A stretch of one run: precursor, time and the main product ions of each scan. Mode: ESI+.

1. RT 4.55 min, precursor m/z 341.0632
(84.045 100) | (90.055 28) | (130.050 41) | (151.039 28) | (181.061 23) | (215.034 25) | (225.087 27) | (271.092 80) | (281.044 21) | (326.065 24)

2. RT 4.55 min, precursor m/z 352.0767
(73.029 33) | (85.029 38) | (127.039 22) | (155.028 28) | (170.034 27) | (182.033 42) | (191.039 100) | (200.044 51) | (242.055 67) | (272.065 77)

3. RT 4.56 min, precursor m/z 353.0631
(73.029 42) | (85.029 43) | (127.039 27) | (182.033 40) | (191.039 100) | (200.044 49) | (242.055 58) | (263.059 29) | (272.065 69) | (337.053 57)

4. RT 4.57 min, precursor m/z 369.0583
(70.066 62) | (118.086 52) | (127.087 56) | (136.076 28) | (151.039 16) | (155.082 33) | (157.108 28) | (213.124 49) | (254.161 100) | (285.184 47)

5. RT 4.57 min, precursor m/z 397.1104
(70.066 16) | (136.076 89) | (144.102 18) | (157.097 22) | (163.039 57) | (233.027 71) | (235.057 100) | (247.018 15) | (381.115 30) | (397.110 16)

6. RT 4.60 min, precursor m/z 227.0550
(70.066 36) | (77.042 50) | (84.045 21) | (91.058 59) | (93.037 45) | (142.087 47) | (176.981 26) | (185.929 25) | (203.939 100) | (208.944 49)

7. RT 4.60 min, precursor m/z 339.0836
(70.066 48) | (84.045 100) | (90.055 38) | (130.050 43) | (136.076 46) | (175.119 68) | (181.061 34) | (253.040 66) | (271.092 95) | (326.066 35)

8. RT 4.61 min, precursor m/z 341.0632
(84.045 100) | (85.029 22) | (90.055 31) | (110.072 22) | (123.044 23) | (130.050 46) | (151.039 70) | (156.077 31) | (215.034 22) | (271.092 68)

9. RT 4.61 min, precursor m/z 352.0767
(73.029 46) | (85.029 31) | (127.039 28) | (155.028 30) | (182.034 54) | (191.039 100) | (200.044 55) | (233.027 28) | (242.054 67) | (272.065 81)

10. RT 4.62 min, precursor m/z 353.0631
(73.029 17) | (85.029 21) | (97.029 11) | (170.034 12) | (182.033 22) | (191.039 38) | (200.044 16) | (242.054 27) | (272.065 39) | (337.053 100)

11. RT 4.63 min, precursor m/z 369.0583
(70.066 44) | (118.086 65) | (127.086 28) | (136.075 28) | (155.081 17) | (195.113 10) | (213.123 32) | (254.161 100) | (267.174 11) | (285.184 27)

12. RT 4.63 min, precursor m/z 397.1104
(70.066 28) | (136.076 52) | (144.102 28) | (163.039 63) | (233.027 100) | (234.029 17) | (235.057 51) | (247.018 24) | (254.162 21) | (265.029 16)

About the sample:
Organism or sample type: Glycine max
MS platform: Q Exactive
Method: positive ion mode, Q Exactive, MS2
Dataset: Glycine max (soybean)-MS2
Accession: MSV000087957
